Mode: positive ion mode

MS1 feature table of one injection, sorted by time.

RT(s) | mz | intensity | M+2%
954 | 657.607 | 1.9e1 | -
954 | 699.659 | 1.3e1 | -
954 | 158.967 | 1.2e1 | -
954 | 336.320 | 1.1e1 | -
954 | 526.430 | 9.1e0 | -
954 | 603.562 | 3.4e1 | -
954 | 508.480 | 2.9e1 | -
954 | 186.987 | 2.8e1 | -
954 | 542.568 | 2.4e1 | -
954 | 716.713 | 1.4e1 | -
954 | 100.964 | 1.3e1 | -
954 | 861.506 | 1.0e1 | -
955 | 649.655 | 2.9e1 | -
955 | 688.679 | 2.8e1 | -
955 | 712.672 | 1.7e1 | -
955 | 223.992 | 3.5e1 | -
955 | 445.322 | 2.3e1 | -
955 | 730.722 | 2.0e1 | -
955 | 407.343 | 2.0e1 | -
956 | 141.983 | 4.9e1 | -
956 | 623.628 | 3.7e1 | -
956 | 674.659 | 3.5e1 | -
956 | 639.657 | 2.5e1 | -
956 | 629.576 | 2.5e1 | -
956 | 484.391 | 1.7e1 | -
956 | 165.991 | 1.5e1 | -
956 | 102.128 | 1.5e1 | -
956 | 495.474 | 1.3e1 | -
956 | 724.689 | 1.2e1 | -
956 | 608.614 | 5.0e1 | -
956 | 666.678 | 2.9e1 | -
956 | 678.681 | 2.9e1 | -
956 | 112.087 | 2.0e1 | -
956 | 611.647 | 1.7e1 | -
957 | 141.001 | 3.8e1 | -
957 | 642.588 | 3.5e1 | -
957 | 525.525 | 2.7e1 | -
957 | 523.506 | 2.5e1 | -
957 | 284.912 | 2.1e1 | -
957 | 705.697 | 1.8e1 | -
957 | 527.546 | 1.4e1 | -
957 | 665.674 | 2.6e1 | -
957 | 498.511 | 2.4e1 | -
957 | 813.506 | 2.2e1 | -
957 | 541.558 | 2.0e1 | -
957 | 667.696 | 1.5e1 | -
957 | 927.243 | 1.5e1 | -
957 | 577.393 | 1.4e1 | -
957 | 424.372 | 1.0e1 | -
958 | 582.603 | 4.9e1 | -
958 | 607.585 | 3.9e1 | -
958 | 556.574 | 3.4e1 | -
958 | 595.611 | 3.2e1 | -
958 | 600.556 | 3.2e1 | -
958 | 672.644 | 2.9e1 | -
958 | 651.686 | 2.3e1 | -
958 | 136.026 | 1.6e1 | -
958 | 602.568 | 4.4e1 | -
958 | 526.532 | 4.1e1 | -
958 | 549.520 | 3.8e1 | -
958 | 674.651 | 3.7e1 | -
958 | 615.557 | 2.8e1 | -
958 | 659.637 | 2.3e1 | -
958 | 100.012 | 2.0e1 | -
959 | 588.554 | 4.3e1 | -
959 | 660.647 | 3.9e1 | -
959 | 512.521 | 3.4e1 | -
959 | 575.532 | 2.9e1 | -
959 | 679.686 | 2.4e1 | -
959 | 542.568 | 2.4e1 | -
959 | 112.089 | 2.0e1 | -
959 | 710.671 | 1.9e1 | -
959 | 138.984 | 1.6e1 | -
959 | 553.555 | 3.4e1 | -
959 | 690.701 | 2.9e1 | -
959 | 511.501 | 2.0e1 | -
959 | 754.726 | 1.2e1 | -
960 | 622.624 | 4.7e1 | -
960 | 609.619 | 3.5e1 | -
960 | 621.620 | 3.5e1 | -
960 | 567.575 | 3.5e1 | -
960 | 715.192 | 1.7e1 | -
960 | 641.583 | 1.5e1 | -
960 | 595.597 | 4.5e1 | -
960 | 624.629 | 4.3e1 | -
960 | 617.428 | 4.0e1 | -
960 | 579.574 | 3.9e1 | -
960 | 577.553 | 3.5e1 | -
960 | 407.342 | 2.4e1 | -
960 | 284.919 | 2.3e1 | -
960 | 665.445 | 1.6e1 | -
960 | 102.078 | 1.2e1 | -
961 | 522.501 | 4.2e1 | -
961 | 642.597 | 3.0e1 | -
961 | 649.645 | 2.7e1 | -
961 | 927.255 | 2.5e1 | -
961 | 645.607 | 2.2e1 | -
961 | 485.367 | 1.0e1 | -
961 | 630.592 | 4.5e1 | -
961 | 688.678 | 3.9e1 | -
961 | 605.579 | 3.8e1 | -
961 | 661.648 | 2.7e1 | -
961 | 368.298 | 2.6e1 | -
961 | 629.573 | 2.5e1 | -
961 | 401.287 | 2.5e1 | -
961 | 245.887 | 2.3e1 | -
961 | 494.480 | 1.9e1 | -
961 | 513.535 | 1.1e1 | -
961 | 751.517 | 1.1e1 | -
962 | 560.511 | 4.2e1 | -
962 | 676.677 | 4.2e1 | -
962 | 574.539 | 4.2e1 | -
962 | 581.589 | 4.1e1 | -
962 | 656.607 | 3.1e1 | -
962 | 115.966 | 1.0e1 | -
962 | 662.660 | 4.5e1 | -
962 | 644.607 | 3.8e1 | -
962 | 547.485 | 2.1e1 | -
962 | 684.634 | 2.1e1 | -
962 | 499.509 | 1.1e1 | -
962 | 747.743 | 9.1e0 | -
963 | 638.655 | 4.6e1 | -
963 | 664.670 | 4.1e1 | -
963 | 616.579 | 4.1e1 | -
963 | 105.959 | 1.1e1 | -
964 | 519.468 | 1.7e1 | -
964 | 110.020 | 9.1e0 | -
964 | 610.626 | 5.1e1 | -
964 | 536.521 | 4.3e1 | -
964 | 512.508 | 3.6e1 | -
964 | 534.502 | 3.5e1 | -
964 | 520.480 | 2.5e1 | -
964 | 672.639 | 2.5e1 | -
964 | 903.741 | 1.9e1 | -
964 | 738.696 | 1.5e1 | -
965 | 546.504 | 2.8e1 | -
965 | 532.495 | 2.3e1 | -
965 | 684.657 | 2.0e1 | -
965 | 540.549 | 5.1e1 | -
965 | 651.648 | 3.5e1 | -
965 | 603.562 | 3.2e1 | -
965 | 401.295 | 2.3e1 | -
965 | 341.267 | 1.5e1 | -
965 | 691.518 | 1.4e1 | -
965 | 697.629 | 9.1e0 | -
966 | 660.648 | 4.1e1 | -
966 | 583.604 | 2.8e1 | -
966 | 601.551 | 2.6e1 | -
966 | 509.485 | 2.2e1 | -
966 | 629.598 | 2.0e1 | -
966 | 142.992 | 1.6e1 | -
966 | 681.602 | 1.4e1 | -
966 | 636.644 | 4.6e1 | -
966 | 591.566 | 3.8e1 | -
966 | 647.629 | 3.7e1 | -
966 | 595.604 | 3.4e1 | -
966 | 597.619 | 2.8e1 | -
966 | 569.578 | 2.7e1 | -
966 | 645.614 | 2.5e1 | -
966 | 686.653 | 2.3e1 | -
966 | 679.688 | 2.1e1 | -
966 | 675.651 | 2.0e1 | -
966 | 715.208 | 1.9e1 | -
966 | 680.721 | 1.9e1 | -
966 | 733.745 | 1.0e1 | -
967 | 617.587 | 3.3e1 | -
967 | 635.466 | 1.6e1 | -
967 | 928.240 | 1.4e1 | -
967 | 588.551 | 4.0e1 | -
967 | 243.886 | 3.2e1 | -
967 | 688.683 | 3.0e1 | -
967 | 555.578 | 2.7e1 | -
967 | 689.666 | 2.6e1 | -
967 | 484.385 | 1.9e1 | -
968 | 524.521 | 5.0e1 | -
968 | 593.589 | 4.3e1 | -
968 | 531.381 | 1.3e1 | -
968 | 101.009 | 1.1e1 | -
968 | 579.570 | 4.1e1 | -
968 | 522.510 | 3.3e1 | -
968 | 496.497 | 3.0e1 | -
968 | 629.578 | 2.6e1 | -
968 | 145.956 | 2.4e1 | -
968 | 511.498 | 2.1e1 | -
968 | 669.601 | 2.1e1 | -
968 | 407.335 | 1.8e1 | -
968 | 618.413 | 1.0e1 | -
969 | 623.614 | 3.6e1 | -
969 | 609.625 | 3.4e1 | -
969 | 633.624 | 3.4e1 | -
969 | 512.518 | 3.1e1 | -
969 | 663.667 | 2.6e1 | -
969 | 478.437 | 1.1e1 | -
969 | 690.684 | 3.5e1 | -
969 | 628.592 | 3.5e1 | -
969 | 586.532 | 3.0e1 | -
969 | 506.474 | 2.0e1 | -
969 | 284.302 | 2.0e1 | -
969 | 527.547 | 1.4e1 | -
969 | 327.264 | 1.2e1 | -
